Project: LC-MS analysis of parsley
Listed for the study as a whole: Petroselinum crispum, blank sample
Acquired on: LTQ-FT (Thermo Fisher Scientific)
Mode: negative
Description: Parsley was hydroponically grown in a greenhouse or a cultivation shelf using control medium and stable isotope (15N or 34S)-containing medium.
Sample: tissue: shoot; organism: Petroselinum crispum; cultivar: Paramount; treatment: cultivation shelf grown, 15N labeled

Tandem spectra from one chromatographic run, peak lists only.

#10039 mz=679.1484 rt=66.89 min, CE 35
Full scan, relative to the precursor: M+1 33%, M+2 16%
{267.0269, 40}
{325.1140, 25}
{389.9476, 23}
{434.3884, 37}
{463.3311, 27}
{601.9916, 46}
{603.4139, 37}
{632.0809, 37}
{632.8367, 24}
{634.7545, 105}
{635.3920, 999}
{643.6148, 23}
{647.3718, 70}
{660.5218, 77}
{661.3922, 52}

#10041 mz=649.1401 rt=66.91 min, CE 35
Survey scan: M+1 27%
{319.7449, 21}
{479.2906, 26}
{507.0436, 20}
{513.3544, 51}
{529.2997, 20}
{564.4794, 23}
{595.3008, 23}
{602.3874, 37}
{605.2900, 999}
{611.6383, 22}
{613.2846, 47}
{616.5535, 92}
{617.4308, 101}
{630.4307, 24}
{631.2951, 137}

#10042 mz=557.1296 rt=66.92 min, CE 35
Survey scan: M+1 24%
{349.2810, 34}
{469.2633, 33}
{513.2403, 999}
{539.2064, 56}

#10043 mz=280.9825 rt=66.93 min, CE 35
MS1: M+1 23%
{96.8944, 108}
{111.0341, 67}
{155.0558, 22}
{161.1293, 44}
{175.1125, 21}
{181.0919, 41}
{195.1680, 22}
{201.1120, 41}
{213.0609, 45}
{218.9849, 77}
{235.0167, 545}
{237.0899, 728}
{239.1850, 27}
{245.0894, 163}
{250.8763, 73}
{263.2071, 999}
{265.1791, 719}
{265.9698, 37}

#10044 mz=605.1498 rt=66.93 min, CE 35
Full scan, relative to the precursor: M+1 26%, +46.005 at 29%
{269.0428, 999}
{270.0966, 26}
{311.1011, 59}
{443.3716, 43}
{455.3281, 31}
{473.2776, 332}
{545.2071, 398}
{559.0941, 30}
{561.4920, 32}
{563.2188, 774}
{586.2841, 21}
{587.2791, 30}

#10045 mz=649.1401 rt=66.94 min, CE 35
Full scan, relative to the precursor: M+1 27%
{191.0304, 38}
{315.0027, 32}
{341.1239, 40}
{409.4075, 42}
{461.4089, 34}
{466.4463, 52}
{469.4854, 51}
{487.6782, 35}
{515.3448, 55}
{528.9764, 45}
{558.5239, 64}
{573.3431, 40}
{603.4344, 62}
{605.7215, 137}
{606.3679, 999}
{614.3359, 50}
{617.3711, 98}
{631.4717, 113}

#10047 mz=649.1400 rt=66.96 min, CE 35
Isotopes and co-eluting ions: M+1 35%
{395.1169, 33}
{397.4769, 25}
{416.2496, 31}
{564.7094, 21}
{572.3781, 31}
{573.3136, 22}
{604.6348, 109}
{605.2659, 999}
{616.5408, 63}
{617.6221, 60}
{623.4357, 26}
{630.4313, 40}
{631.2929, 90}

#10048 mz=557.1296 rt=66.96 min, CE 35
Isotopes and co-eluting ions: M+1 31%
{513.1299, 999}
{539.4643, 55}

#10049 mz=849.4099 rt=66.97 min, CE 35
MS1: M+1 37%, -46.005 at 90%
{262.2709, 200}
{535.3057, 157}
{587.5793, 129}
{639.4200, 125}
{656.9625, 406}
{673.3603, 879}
{695.2870, 465}
{745.3908, 299}
{747.7170, 330}
{749.6796, 212}
{776.5092, 148}
{784.2225, 583}
{785.0151, 180}
{802.9612, 226}
{804.2923, 311}
{805.4811, 720}
{817.5390, 931}
{826.8237, 999}

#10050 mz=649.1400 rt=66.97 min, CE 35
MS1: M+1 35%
{344.7927, 58}
{472.2157, 61}
{500.4455, 44}
{532.4250, 36}
{549.7114, 54}
{557.4644, 42}
{564.2721, 86}
{574.6002, 44}
{582.7338, 76}
{587.4460, 78}
{603.4757, 57}
{604.4434, 82}
{605.4193, 86}
{606.3472, 999}
{617.5117, 98}
{627.9028, 88}
{631.1133, 235}
{632.2807, 128}

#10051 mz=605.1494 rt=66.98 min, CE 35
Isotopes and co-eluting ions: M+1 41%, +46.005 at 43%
{269.0977, 999}
{311.2018, 51}
{443.2357, 51}
{455.2968, 27}
{473.2502, 336}
{545.3463, 379}
{560.4958, 21}
{562.7076, 22}
{563.3550, 677}
{586.4369, 27}
{587.4905, 40}

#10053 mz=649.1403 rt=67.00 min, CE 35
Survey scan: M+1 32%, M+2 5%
{415.2723, 39}
{415.9674, 50}
{471.3145, 23}
{535.4775, 24}
{564.7269, 54}
{565.6036, 32}
{602.7929, 71}
{605.2285, 999}
{616.2437, 102}
{621.2435, 21}
{630.5600, 29}
{631.5714, 38}

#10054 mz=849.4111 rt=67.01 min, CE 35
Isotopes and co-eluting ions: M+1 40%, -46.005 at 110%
{493.1777, 235}
{519.6131, 279}
{553.6225, 576}
{579.1660, 277}
{610.8788, 277}
{634.5504, 323}
{666.4347, 210}
{683.1901, 378}
{713.3716, 279}
{764.8978, 241}
{769.9165, 246}
{775.5790, 198}
{803.0214, 755}
{805.4055, 999}
{813.3209, 250}
{827.7820, 741}
{830.2659, 292}
{831.1024, 809}

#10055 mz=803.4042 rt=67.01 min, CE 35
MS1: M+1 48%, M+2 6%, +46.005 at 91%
{591.2918, 110}
{609.3812, 60}
{677.2929, 39}
{681.5541, 22}
{757.2495, 32}
{759.4997, 55}
{785.4772, 999}

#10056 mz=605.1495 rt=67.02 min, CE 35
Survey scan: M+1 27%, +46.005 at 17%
{269.0986, 999}
{311.2719, 48}
{443.0479, 77}
{455.1801, 29}
{473.2605, 333}
{545.3159, 366}
{561.3568, 34}
{563.3047, 969}
{569.4356, 25}
{586.5618, 23}
{588.3904, 41}

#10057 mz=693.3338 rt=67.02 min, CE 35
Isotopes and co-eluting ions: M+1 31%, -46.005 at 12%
{325.2424, 140}
{345.3753, 164}
{389.1246, 999}
{491.1752, 144}
{513.1179, 112}
{516.2825, 148}
{529.3705, 238}
{565.3901, 201}
{605.1475, 103}
{629.2221, 261}
{631.0373, 188}
{633.3727, 89}
{647.3354, 384}
{649.1503, 98}
{657.2217, 98}
{661.2695, 620}
{675.1019, 585}
{675.7438, 92}

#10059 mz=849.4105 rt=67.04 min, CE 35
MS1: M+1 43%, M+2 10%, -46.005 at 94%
{519.3778, 174}
{533.7886, 181}
{551.3306, 140}
{611.5106, 290}
{657.3409, 166}
{673.3196, 184}
{699.6208, 542}
{700.6990, 301}
{705.5266, 621}
{722.1699, 376}
{734.0292, 204}
{785.5123, 294}
{795.5087, 159}
{803.4459, 381}
{817.5562, 369}
{827.6500, 537}
{830.9137, 200}
{831.6525, 999}

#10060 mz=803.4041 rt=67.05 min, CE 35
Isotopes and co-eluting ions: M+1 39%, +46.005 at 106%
{371.0533, 27}
{397.0674, 25}
{591.4944, 22}
{609.3941, 31}
{711.3380, 21}
{759.3051, 28}
{785.4520, 999}

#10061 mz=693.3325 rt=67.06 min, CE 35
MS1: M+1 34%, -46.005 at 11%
{313.0488, 177}
{343.0271, 144}
{345.2765, 218}
{389.2820, 878}
{469.6685, 119}
{491.2734, 300}
{503.2716, 102}
{561.5930, 111}
{599.3175, 177}
{617.4238, 351}
{629.4162, 267}
{631.2727, 389}
{643.4746, 184}
{647.0642, 805}
{649.2505, 999}
{657.4554, 180}
{661.2055, 496}
{675.0640, 996}

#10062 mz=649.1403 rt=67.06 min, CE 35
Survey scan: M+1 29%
{202.2552, 44}
{233.1568, 41}
{318.9395, 44}
{399.2178, 44}
{417.3965, 46}
{447.3119, 38}
{466.7197, 42}
{552.4150, 85}
{587.2020, 39}
{603.2676, 150}
{604.6158, 177}
{605.7484, 351}
{606.4464, 999}
{613.3384, 60}
{624.9274, 53}
{626.9555, 78}
{632.3734, 82}
{641.1982, 68}

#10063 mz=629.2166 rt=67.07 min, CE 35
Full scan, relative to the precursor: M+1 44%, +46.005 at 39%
{584.3766, 74}
{585.3869, 999}
{611.1454, 37}

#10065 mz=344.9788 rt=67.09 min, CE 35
{281.1003, 999}
{301.1201, 40}
{309.3455, 28}
{327.2474, 106}

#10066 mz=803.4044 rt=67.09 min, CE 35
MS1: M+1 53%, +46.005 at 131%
{379.2789, 21}
{469.2048, 20}
{591.3629, 74}
{609.3280, 38}
{641.0225, 26}
{663.2150, 27}
{692.7596, 43}
{741.5573, 25}
{759.5930, 49}
{765.6266, 23}
{772.3263, 26}
{785.5429, 999}
{793.8775, 26}

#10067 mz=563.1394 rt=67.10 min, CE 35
{269.0858, 999}
{311.2692, 29}
{431.2513, 233}
{443.1650, 46}
{545.1860, 25}

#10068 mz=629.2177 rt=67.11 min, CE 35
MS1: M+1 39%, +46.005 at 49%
{479.4231, 22}
{584.8073, 260}
{585.4516, 999}
{611.4556, 30}

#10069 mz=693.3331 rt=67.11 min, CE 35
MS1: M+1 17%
{312.9979, 62}
{329.3174, 57}
{389.2393, 999}
{433.1237, 38}
{468.2457, 55}
{499.5214, 70}
{513.5989, 46}
{561.5212, 81}
{617.4683, 71}
{619.1808, 51}
{630.0277, 90}
{631.1310, 92}
{647.5231, 129}
{649.1619, 421}
{661.3152, 146}
{675.2396, 340}
{676.1119, 50}
{676.7619, 46}

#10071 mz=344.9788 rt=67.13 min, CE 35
{281.0231, 999}
{283.3063, 27}
{301.0790, 42}
{309.1613, 45}
{327.2198, 102}

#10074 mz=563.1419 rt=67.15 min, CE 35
{269.0750, 999}
{311.2140, 22}
{431.2474, 172}
{443.2571, 56}
{517.0192, 29}

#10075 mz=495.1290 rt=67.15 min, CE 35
{144.9962, 999}
{163.0091, 220}
{171.0958, 133}
{187.0424, 416}
{277.2064, 139}
{293.1818, 91}
{313.3090, 366}
{375.0555, 263}
{431.0074, 652}
{435.2566, 129}
{448.3044, 145}
{449.4171, 229}
{451.1702, 245}
{456.3611, 217}
{459.3870, 203}
{475.0849, 109}
{476.3796, 631}
{477.1410, 613}

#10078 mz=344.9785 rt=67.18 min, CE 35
{280.9953, 999}
{301.0584, 33}
{309.3205, 24}
{327.2506, 160}

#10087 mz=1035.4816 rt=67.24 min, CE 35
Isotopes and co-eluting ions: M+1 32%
{309.2481, 334}
{359.3472, 90}
{449.2337, 120}
{543.2841, 131}
{638.9169, 138}
{688.8038, 209}
{725.4133, 241}
{759.4662, 141}
{781.1777, 306}
{843.5846, 98}
{881.7991, 180}
{909.3057, 104}
{962.5229, 320}
{973.5918, 716}
{997.5477, 107}
{999.5448, 178}
{1017.2507, 999}
{1018.1123, 164}

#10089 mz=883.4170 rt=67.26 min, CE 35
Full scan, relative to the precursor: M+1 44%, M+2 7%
{563.0590, 204}
{586.6633, 284}
{587.3906, 196}
{613.2229, 333}
{637.5546, 241}
{665.4217, 197}
{731.3716, 231}
{749.5883, 241}
{750.4503, 602}
{799.0606, 188}
{811.4460, 340}
{833.1979, 194}
{837.7005, 667}
{838.9439, 410}
{839.6828, 423}
{854.5007, 214}
{855.9144, 563}
{865.4290, 999}

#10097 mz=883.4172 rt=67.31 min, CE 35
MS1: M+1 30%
{683.6142, 284}
{717.4277, 350}
{737.3334, 654}
{750.3474, 379}
{751.3867, 375}
{759.2154, 642}
{779.5721, 220}
{789.4177, 244}
{803.2119, 236}
{814.5410, 375}
{820.4770, 216}
{821.6862, 584}
{838.3231, 227}
{839.2610, 836}
{839.8855, 743}
{847.3388, 300}
{849.9114, 263}
{865.0126, 999}

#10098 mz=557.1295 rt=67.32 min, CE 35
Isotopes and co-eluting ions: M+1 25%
{411.0694, 46}
{424.0190, 40}
{462.3080, 34}
{511.2739, 26}
{513.6248, 403}
{514.3088, 999}
{527.5222, 34}
{531.6175, 58}

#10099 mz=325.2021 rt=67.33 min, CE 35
{152.9747, 74}
{160.9767, 54}
{171.0490, 195}
{197.1601, 243}
{201.1711, 80}
{209.0739, 288}
{211.2142, 179}
{223.1649, 112}
{235.1754, 54}
{237.2608, 137}
{241.2303, 105}
{245.2404, 64}
{253.2148, 55}
{263.2647, 155}
{281.1917, 144}
{289.2361, 299}
{307.3155, 999}
{309.2651, 61}

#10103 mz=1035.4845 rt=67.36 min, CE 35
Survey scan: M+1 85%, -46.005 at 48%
{309.2919, 999}
{377.0259, 139}
{577.7528, 91}
{697.1684, 362}
{707.1724, 213}
{739.3821, 201}
{759.4543, 104}
{787.0903, 85}
{812.1294, 120}
{819.2812, 282}
{837.4885, 303}
{843.1707, 270}
{889.6276, 185}
{905.5470, 161}
{972.5483, 173}
{973.6687, 558}
{989.0193, 113}
{1017.4530, 190}

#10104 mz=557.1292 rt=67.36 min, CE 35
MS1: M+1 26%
{163.0431, 31}
{470.3968, 24}
{472.2537, 24}
{503.5340, 27}
{511.7424, 23}
{514.1749, 999}
{515.3829, 33}
{539.5540, 35}
{540.7286, 28}

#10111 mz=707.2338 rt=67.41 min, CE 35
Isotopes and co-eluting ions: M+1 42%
{308.8492, 78}
{371.4242, 102}
{413.2311, 111}
{453.2321, 110}
{471.1282, 999}
{495.3277, 140}
{539.1355, 547}
{545.2564, 110}
{571.2455, 107}
{619.0375, 70}
{625.1083, 70}
{631.4120, 86}
{644.9182, 107}
{661.2424, 316}
{663.3494, 744}
{675.4285, 159}
{684.5850, 117}
{689.1957, 185}

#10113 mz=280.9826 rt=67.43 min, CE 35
{122.9256, 92}
{127.0606, 44}
{139.1856, 44}
{143.1823, 42}
{155.1166, 39}
{169.0709, 165}
{185.0508, 66}
{195.1810, 76}
{201.1137, 63}
{219.2615, 46}
{223.1053, 87}
{225.1472, 44}
{234.2048, 47}
{235.0692, 234}
{237.0974, 661}
{245.2968, 49}
{263.2390, 999}
{265.0804, 397}

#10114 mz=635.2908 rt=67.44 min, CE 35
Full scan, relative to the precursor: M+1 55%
{213.2735, 35}
{257.1224, 128}
{275.1588, 999}
{284.1504, 70}
{285.3198, 23}
{299.1181, 377}
{311.1937, 36}
{359.3072, 254}
{503.2529, 31}
{553.7151, 33}
{575.5833, 43}
{589.1962, 88}
{591.4182, 159}
{593.3738, 98}
{603.5210, 20}
{607.1317, 26}
{617.0651, 54}
{617.6684, 28}

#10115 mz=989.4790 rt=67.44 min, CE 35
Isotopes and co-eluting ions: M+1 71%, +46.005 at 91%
{275.3052, 56}
{309.0074, 999}
{370.7905, 21}
{587.3984, 22}
{703.3641, 105}
{860.8678, 66}
{886.2714, 27}
{901.1415, 49}
{905.5530, 23}
{927.7379, 461}
{929.5747, 39}
{942.9158, 25}
{945.5184, 234}
{952.3229, 112}
{957.4973, 120}
{971.5817, 197}
{974.2181, 235}

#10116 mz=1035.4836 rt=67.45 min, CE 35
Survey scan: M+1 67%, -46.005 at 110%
{309.0753, 999}
{587.7039, 146}
{621.4119, 363}
{697.3099, 312}
{723.0016, 121}
{760.8475, 130}
{806.7070, 49}
{809.5895, 73}
{855.3180, 62}
{869.6808, 99}
{897.0775, 179}
{972.0554, 53}
{973.4064, 99}
{982.9780, 584}
{992.6045, 49}
{999.5410, 898}
{1017.3063, 738}

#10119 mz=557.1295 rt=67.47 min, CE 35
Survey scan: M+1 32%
{471.2501, 23}
{513.1911, 999}
{539.3058, 22}

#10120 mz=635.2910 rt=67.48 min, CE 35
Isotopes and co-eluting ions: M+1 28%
{180.9011, 76}
{213.0767, 116}
{257.1069, 218}
{275.0447, 999}
{284.1206, 56}
{299.0506, 263}
{359.2933, 222}
{411.4869, 33}
{435.3839, 33}
{500.0181, 37}
{505.2111, 42}
{563.4711, 30}
{575.3359, 46}
{588.2938, 35}
{589.1783, 80}
{591.4034, 79}
{616.7421, 53}
{626.8986, 29}

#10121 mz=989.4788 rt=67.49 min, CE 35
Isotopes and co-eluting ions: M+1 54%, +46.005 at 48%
{308.0505, 90}
{309.0823, 999}
{328.1907, 24}
{563.3883, 63}
{656.6945, 47}
{799.1241, 65}
{811.6627, 130}
{825.4493, 29}
{891.4498, 54}
{897.3602, 50}
{927.5481, 212}
{937.7745, 127}
{945.7087, 130}
{952.8396, 71}
{961.1917, 39}
{971.3646, 391}

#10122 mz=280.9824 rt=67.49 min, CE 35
{96.8885, 88}
{124.8497, 130}
{143.0439, 192}
{169.1281, 58}
{185.0608, 164}
{193.2018, 93}
{195.2052, 72}
{196.8746, 46}
{201.2275, 41}
{213.1183, 99}
{235.0664, 288}
{236.0883, 44}
{237.0977, 352}
{239.2229, 49}
{245.3016, 53}
{252.9709, 127}
{263.2758, 999}
{265.0732, 235}

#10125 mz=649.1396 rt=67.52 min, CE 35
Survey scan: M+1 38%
{465.2769, 146}
{553.4064, 37}
{573.4278, 24}
{577.3182, 25}
{585.3270, 36}
{586.8286, 45}
{587.6475, 22}
{604.5992, 105}
{605.2230, 999}
{616.2711, 53}
{617.3614, 48}
{630.2646, 82}

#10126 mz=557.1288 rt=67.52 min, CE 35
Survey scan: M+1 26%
{349.1558, 27}
{471.2177, 25}
{513.1620, 999}
{539.0483, 24}

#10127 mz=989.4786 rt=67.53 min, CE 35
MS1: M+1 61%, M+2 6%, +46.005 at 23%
{308.3315, 312}
{309.0842, 999}
{613.6008, 31}
{615.8362, 48}
{647.5190, 57}
{825.6809, 26}
{856.6652, 108}
{893.4833, 81}
{909.7025, 46}
{913.5632, 193}
{917.3274, 54}
{921.0166, 39}
{927.4146, 72}
{941.4316, 89}
{942.8119, 39}
{945.7651, 195}
{970.9031, 39}
{971.6569, 173}

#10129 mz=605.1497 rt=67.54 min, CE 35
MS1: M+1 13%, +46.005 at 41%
{269.0705, 999}
{311.0632, 23}
{443.2927, 32}
{455.2977, 24}
{473.2314, 251}
{545.2465, 365}
{563.2883, 653}
{586.4824, 24}
{587.2105, 23}

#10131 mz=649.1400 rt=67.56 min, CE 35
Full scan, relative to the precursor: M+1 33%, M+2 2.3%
{447.3949, 25}
{465.2130, 78}
{483.3643, 28}
{492.2804, 20}
{572.2567, 22}
{586.5670, 72}
{605.2927, 999}
{616.4079, 31}
{617.1932, 48}
{631.4080, 54}

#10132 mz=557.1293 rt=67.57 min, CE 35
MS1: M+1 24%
{471.1572, 45}
{483.2929, 28}
{513.1734, 999}

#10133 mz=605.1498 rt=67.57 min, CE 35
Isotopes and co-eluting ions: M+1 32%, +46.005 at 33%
{269.0100, 999}
{311.0534, 61}
{328.8114, 20}
{443.2682, 58}
{473.1749, 337}
{545.2358, 369}
{563.3254, 658}
{586.2460, 33}
{587.4033, 32}

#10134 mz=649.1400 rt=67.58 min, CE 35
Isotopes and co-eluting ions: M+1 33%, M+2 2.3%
{280.8764, 41}
{319.1254, 67}
{329.3845, 216}
{465.1092, 170}
{465.8348, 87}
{483.2966, 136}
{573.1654, 72}
{576.0609, 74}
{587.5206, 66}
{590.1647, 96}
{605.0444, 109}
{606.2766, 999}
{617.0839, 67}
{617.9862, 126}
{622.4590, 55}
{628.3696, 53}
{631.3162, 104}
{632.2446, 56}

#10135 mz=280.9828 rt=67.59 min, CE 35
{95.0548, 47}
{119.1068, 24}
{122.9884, 84}
{137.0758, 83}
{141.1697, 54}
{143.1190, 194}
{155.0348, 219}
{169.0648, 81}
{187.2230, 33}
{201.2004, 33}
{218.9400, 59}
{224.9864, 34}
{235.0157, 444}
{237.0848, 334}
{245.2419, 190}
{261.9896, 26}
{263.1466, 999}
{265.0906, 311}

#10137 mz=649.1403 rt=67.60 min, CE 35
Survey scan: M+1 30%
{305.1083, 26}
{329.1766, 35}
{465.4216, 59}
{492.5233, 21}
{529.2718, 21}
{585.5145, 44}
{586.4173, 81}
{603.1750, 58}
{605.1682, 999}
{605.8004, 21}
{612.8347, 21}
{616.4876, 58}
{617.4977, 32}
{631.3233, 55}

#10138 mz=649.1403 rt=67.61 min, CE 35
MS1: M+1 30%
{241.2661, 106}
{309.1384, 81}
{319.2065, 173}
{330.3557, 92}
{465.2991, 863}
{483.7265, 134}
{506.3555, 80}
{530.5579, 106}
{574.1068, 90}
{591.0161, 102}
{604.1863, 570}
{605.2249, 313}
{606.3397, 999}
{613.6700, 83}
{617.3967, 108}
{624.8901, 116}
{631.7099, 92}
{632.4203, 151}

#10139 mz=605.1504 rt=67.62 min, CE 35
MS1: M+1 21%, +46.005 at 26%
{269.0483, 999}
{270.2435, 30}
{310.9590, 28}
{443.1426, 52}
{473.1841, 344}
{545.1673, 424}
{560.4713, 50}
{561.4645, 21}
{563.3688, 648}
{575.3101, 22}
{586.6945, 58}
{587.5768, 34}

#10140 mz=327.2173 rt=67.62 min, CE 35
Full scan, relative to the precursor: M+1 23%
{157.1162, 164}
{171.1139, 567}
{181.0313, 140}
{183.1635, 72}
{197.0743, 200}
{201.0985, 971}
{211.2144, 40}
{213.0795, 38}
{223.1034, 57}
{229.1843, 54}
{247.2245, 62}
{265.1694, 94}
{267.3283, 71}
{273.1246, 102}
{283.2445, 85}
{291.2617, 732}
{299.1410, 55}
{309.2920, 999}

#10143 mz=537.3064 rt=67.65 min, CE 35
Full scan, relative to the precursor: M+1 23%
{153.1098, 31}
{229.1109, 32}
{231.1408, 999}
{257.3247, 22}
{329.0926, 23}
{343.3253, 34}
{359.3755, 93}
{371.3351, 40}
{433.3185, 25}
{449.2789, 96}
{450.2089, 29}
{477.4748, 45}
{491.1599, 59}
{493.1550, 37}
{501.4362, 36}
{519.4537, 310}
